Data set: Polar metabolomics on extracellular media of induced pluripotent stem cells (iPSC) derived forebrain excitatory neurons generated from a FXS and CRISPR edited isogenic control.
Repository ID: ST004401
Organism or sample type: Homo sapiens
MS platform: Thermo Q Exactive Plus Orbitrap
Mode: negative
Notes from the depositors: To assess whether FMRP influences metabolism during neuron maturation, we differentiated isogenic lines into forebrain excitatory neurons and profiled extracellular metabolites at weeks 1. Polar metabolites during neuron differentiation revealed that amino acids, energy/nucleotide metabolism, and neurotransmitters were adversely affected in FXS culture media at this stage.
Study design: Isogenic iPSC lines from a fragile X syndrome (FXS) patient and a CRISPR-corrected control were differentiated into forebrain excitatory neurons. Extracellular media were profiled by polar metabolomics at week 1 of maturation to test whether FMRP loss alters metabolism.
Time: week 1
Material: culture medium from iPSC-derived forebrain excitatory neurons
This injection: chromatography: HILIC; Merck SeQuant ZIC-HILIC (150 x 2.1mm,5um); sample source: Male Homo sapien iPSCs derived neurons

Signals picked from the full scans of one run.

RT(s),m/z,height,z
583,115.050,3.4e4,-
583,215.068,3.0e4,-
583,118.003,2.9e4,-
583,162.055,2.9e4,-
585,193.059,8.0e4,-
585,450.994,7.2e4,-
585,111.008,6.3e4,-
585,425.035,5.5e4,-
585,139.006,5.3e4,-
585,115.014,3.7e4,-
585,514.958,3.1e4,1
586,118.050,2.0e5,-
586,429.034,1.8e5,-
586,193.047,1.3e5,-
586,411.024,8.5e4,1
586,626.090,7.7e4,-
586,637.041,5.1e4,-
586,620.072,4.7e4,-
586,153.030,3.7e4,-
586,200.173,3.3e4,-
586,836.095,3.0e4,-
586,227.107,2.9e4,-
588,115.002,2.5e5,-
588,297.009,2.2e5,1
588,99.007,1.5e5,-
588,215.017,9.5e4,-
588,182.996,9.3e4,-
588,212.949,7.6e4,-
588,164.027,3.4e4,-
589,134.071,8.3e4,-
589,107.036,4.8e4,-
589,391.050,4.8e4,-
589,411.036,3.3e4,-
589,213.186,2.9e4,-
589,158.054,2.9e4,-
590,154.995,9.6e4,-
590,192.066,3.5e4,-
592,154.983,5.3e4,-
592,280.068,1.3e5,1
592,296.045,3.4e4,-
593,381.085,4.3e4,1
593,151.075,3.6e4,-
593,125.023,3.4e4,-
593,250.057,3.3e4,-
595,74.992,1.1e5,-
595,94.971,3.1e4,-
595,349.039,3.4e4,1
596,165.018,1.2e5,-
596,312.995,7.2e4,1
596,168.975,4.0e4,-
596,187.073,3.1e4,-
597,278.013,1.3e5,1
598,182.046,4.4e4,-
598,370.087,4.1e4,1
598,217.072,3.6e4,-
598,149.054,3.1e4,-
599,78.958,1.6e5,-
599,94.003,7.6e4,-
599,137.046,4.5e4,-
599,79.029,4.3e4,-
599,177.041,4.2e4,-
599,143.035,4.1e4,-
599,188.093,4.0e4,-
599,76.003,4.0e4,-
599,215.093,3.9e4,-
599,155.045,3.2e4,-
599,192.077,3.1e4,-
599,165.040,3.0e4,-
599,117.055,2.9e4,-
599,144.019,2.9e4,-
601,74.992,1.4e5,-
604,176.043,9.1e4,-
605,74.023,2.0e5,-
605,143.035,5.4e4,-
608,110.071,3.5e4,-
609,162.959,1.1e5,-
609,117.019,1.0e5,-
609,191.093,7.4e4,-
609,165.040,4.2e4,-
609,215.093,4.1e4,-
609,227.104,4.0e4,-
609,211.097,3.8e4,-
609,141.066,3.3e4,-
609,220.084,3.1e4,-
611,169.097,1.7e5,-
611,221.154,6.0e4,-
612,90.008,2.6e5,-
612,74.992,1.6e5,-
612,335.158,1.0e5,-
612,180.957,8.1e4,-
612,107.037,5.9e4,-
612,170.046,4.6e4,-
612,172.070,4.0e4,-
612,187.108,3.9e4,-
612,117.045,3.4e4,-
612,80.010,3.1e4,-
612,170.081,3.0e4,-
612,181.051,3.0e4,-
612,197.057,2.9e4,-
614,134.071,8.2e4,-
614,91.039,3.5e4,-
614,182.056,2.9e4,-
614,216.036,2.9e4,-
615,263.125,1.2e5,1
615,156.942,1.0e5,-
615,140.965,5.1e4,-
615,281.151,3.4e4,-
615,283.104,3.3e4,-
615,239.040,3.0e4,-
615,307.151,1.0e5,-
617,152.926,4.5e4,-
617,252.100,4.1e4,1
617,167.107,3.4e4,-
618,251.097,1.2e5,-
618,265.093,3.7e4,1
618,192.066,3.1e4,-
619,188.954,4.4e4,-
619,216.928,3.0e4,-
621,74.023,1.9e5,-
621,90.932,5.5e4,-
621,222.915,5.3e4,-
621,178.902,3.1e4,-
622,95.060,2.9e4,-
623,233.087,1.2e5,1
624,154.946,1.3e5,-
624,425.081,8.9e4,1
624,173.957,3.9e4,-
624,147.055,3.1e4,-
624,235.074,3.0e4,-
625,153.030,4.0e4,-
625,123.030,3.3e4,-
627,74.023,2.0e5,-
627,264.101,1.2e5,-
627,117.019,1.1e5,-
627,134.071,9.8e4,-
627,162.078,8.6e4,-
627,151.062,5.1e4,-
627,104.024,4.4e4,-
627,76.003,4.1e4,-
627,262.908,4.1e4,-
627,219.088,4.0e4,-
627,165.074,3.7e4,-
627,84.019,3.5e4,-
627,146.046,3.4e4,-
627,132.039,3.3e4,-
627,108.032,3.3e4,-
627,168.077,2.9e4,-
627,121.059,2.8e4,-
627,123.038,2.8e4,-
628,74.992,1.7e5,-
628,118.950,3.8e4,-
628,174.946,3.0e4,-
630,219.562,1.7e5,2
630,158.126,3.4e4,-
631,224.916,4.7e4,-
631,136.961,3.4e4,-
631,440.133,2.4e5,1
633,176.941,7.1e4,-
633,118.004,4.1e4,-
633,206.046,3.0e4,-
634,143.035,4.3e4,-
634,196.935,3.9e4,-
635,199.969,2.1e5,-
635,192.919,5.7e4,-
635,136.949,5.6e4,-
635,148.961,5.3e4,-
635,352.089,4.7e4,-
635,246.930,4.5e4,-
635,188.954,3.3e4,-
635,135.050,3.1e4,-
635,110.071,3.0e4,-
637,167.057,4.8e4,-
638,117.020,9.0e4,-
638,104.024,5.3e4,-
638,158.943,5.3e4,-
638,211.097,2.9e4,-
640,228.932,5.9e4,-
640,146.965,5.4e4,-
640,76.990,3.2e4,-
641,122.966,4.9e4,-
641,321.131,4.8e4,-
641,123.030,4.1e4,-
641,187.098,3.6e4,-
641,164.057,3.3e4,-
641,201.089,3.2e4,-
643,98.023,2.0e5,-
643,199.062,8.8e4,-
643,107.037,6.4e4,-
643,76.003,5.5e4,-
643,176.057,5.3e4,-
643,203.057,5.2e4,-
643,190.062,4.7e4,-
643,230.068,4.4e4,-
643,115.014,4.2e4,-
643,119.035,4.2e4,-
643,79.029,4.1e4,-
643,197.083,4.1e4,-
643,149.054,4.1e4,-
643,220.084,4.1e4,-
643,158.054,4.1e4,-
643,218.104,3.8e4,-
643,146.046,3.7e4,-
643,144.019,3.7e4,-
643,227.068,3.6e4,-
643,122.054,3.6e4,-
643,186.067,3.5e4,-
643,84.019,3.4e4,-
643,131.043,3.3e4,-
643,126.019,3.3e4,-
643,187.073,3.0e4,-
643,231.100,2.9e4,-
643,180.041,2.9e4,-
643,164.065,2.9e4,-
643,80.010,2.8e4,-
644,117.019,1.2e5,-
644,217.073,6.2e4,-
644,122.975,5.6e4,-
644,115.050,4.4e4,-
644,123.038,3.3e4,-
646,276.973,9.1e4,-
646,298.955,4.6e4,-
646,374.950,2.9e4,-
647,96.959,1.3e5,-
649,220.101,3.0e4,-
650,78.958,2.6e5,-
650,200.173,3.6e4,-
652,98.023,2.2e5,-
652,72.008,3.1e4,-
653,110.035,2.4e5,-
653,116.024,2.1e5,-
653,216.089,2.1e5,-
653,158.046,2.0e5,-
653,117.019,1.7e5,-
653,228.089,1.4e5,-
653,225.089,1.4e5,-
653,147.030,1.3e5,-
653,120.019,1.2e5,-
653,161.082,1.2e5,-
653,174.078,1.2e5,-
653,89.013,1.2e5,-
653,134.071,1.2e5,-
653,94.003,1.1e5,-
653,155.035,1.1e5,-
653,191.057,1.1e5,-
653,205.073,1.1e5,-
653,146.054,1.1e5,-
653,211.073,1.1e5,-
653,241.084,1.0e5,-
653,191.093,9.9e4,-
653,135.067,9.8e4,-
653,237.089,9.5e4,-
653,170.046,9.1e4,-
653,172.051,9.0e4,-
653,135.019,9.0e4,-
653,255.100,8.7e4,-
653,185.046,8.7e4,-
653,182.046,8.6e4,-
653,176.082,8.5e4,-
653,243.100,8.5e4,-
653,199.073,8.4e4,-
653,176.046,8.2e4,-
653,226.073,8.0e4,-
653,242.105,8.0e4,-
653,143.035,7.9e4,-
653,115.029,7.6e4,-
653,229.084,7.5e4,-
653,177.041,7.5e4,-
653,232.084,7.4e4,-
653,137.046,7.3e4,-
653,230.104,7.1e4,-
653,176.057,6.9e4,-
653,151.062,6.7e4,-
653,240.089,6.7e4,-
653,215.093,6.7e4,-
653,223.073,6.7e4,-
653,149.035,6.6e4,-
653,239.105,6.5e4,-
653,224.094,6.5e4,-
653,98.035,6.5e4,-
653,180.077,6.5e4,-
653,244.084,6.4e4,-
653,188.093,6.2e4,-
653,219.088,6.2e4,-
653,267.100,5.8e4,1
653,220.084,5.7e4,-
653,212.057,5.7e4,-
653,189.041,5.5e4,-
653,190.062,5.2e4,-
653,227.068,5.2e4,-
653,201.089,5.1e4,-
653,257.116,4.6e4,-
653,229.073,4.5e4,-
653,187.073,4.3e4,-
653,239.068,4.1e4,-
653,186.067,4.0e4,-
653,246.100,3.9e4,-
653,222.078,3.9e4,-
653,238.085,3.9e4,-
653,294.111,3.9e4,-
653,126.019,3.9e4,-
653,151.075,3.7e4,-
653,281.116,3.6e4,-
653,249.089,3.6e4,-
653,192.077,3.6e4,-
653,271.095,3.5e4,-
653,278.116,3.5e4,-
653,182.056,3.4e4,-
653,254.105,3.4e4,-
653,242.068,3.4e4,-
653,259.095,3.4e4,-
653,258.100,3.4e4,-
653,266.116,3.3e4,-
653,227.105,3.3e4,-
653,253.121,3.2e4,-
653,276.101,3.2e4,-
653,290.116,3.0e4,-
653,234.099,2.9e4,-
653,265.148,3.1e4,-
654,88.987,2.5e5,-
654,194.905,1.4e5,-
654,98.954,1.1e5,-
654,174.016,4.8e4,-
654,256.990,4.1e4,-
654,139.006,3.3e4,-
654,210.972,3.0e4,-
655,288.950,3.0e4,-
656,192.910,5.3e4,-
656,374.940,4.2e4,-
656,260.873,3.9e4,-
656,270.926,3.5e4,-
656,240.871,3.3e4,-
656,332.969,1.8e5,1
656,252.915,1.3e5,-
657,95.024,2.5e5,-
657,98.023,2.4e5,-
657,96.955,1.1e5,-
657,191.019,9.1e4,-
657,76.003,5.5e4,-
657,165.040,5.2e4,-
657,216.918,4.7e4,-
657,160.070,4.7e4,-
657,100.003,4.3e4,-
657,108.032,4.0e4,-
657,224.906,3.9e4,-
657,95.060,3.8e4,-
657,180.041,3.7e4,-
657,119.043,3.7e4,-
657,174.041,3.6e4,-
657,155.045,3.5e4,-
657,122.071,3.3e4,-
657,231.100,3.1e4,-
657,126.030,3.0e4,-
659,79.956,1.4e5,-
659,135.030,1.2e5,-
659,96.949,8.9e4,-
659,84.019,3.9e4,-
659,144.019,3.6e4,-
659,238.879,6.3e4,-
660,87.044,2.3e5,-
660,336.847,3.8e4,-
662,194.936,9.3e4,-
662,97.963,6.0e4,-
662,175.936,5.7e4,-
662,91.039,3.6e4,-
662,163.039,3.5e4,-
662,570.742,3.0e4,-
662,213.186,2.9e4,-
663,314.865,1.9e5,1
663,79.956,1.8e5,-
665,176.916,2.0e5,-
665,330.842,1.8e5,-
665,195.926,1.7e5,-
665,456.809,8.9e4,-
665,434.813,8.5e4,1
665,450.791,7.8e4,-
665,314.877,4.8e4,-
665,338.854,3.5e4,-
665,71.012,3.3e4,-
665,77.968,3.1e4,-
666,236.884,1.4e5,-
666,218.905,1.1e5,-
666,308.048,4.0e4,-
666,117.055,3.1e4,-
666,259.839,6.7e4,-
668,96.956,2.2e5,-
668,254.894,7.8e4,-
668,436.810,3.5e4,-
668,141.066,3.5e4,-
668,156.066,3.4e4,-
669,96.962,2.1e5,-
669,96.964,6.8e4,-
669,216.897,5.8e4,-
669,352.824,3.1e4,-
669,96.044,2.8e4,-
670,152.917,9.8e4,-
670,196.885,7.8e4,-
670,165.074,7.5e4,-
670,232.874,6.4e4,-
670,358.840,3.3e4,-
670,232.883,2.9e4,-
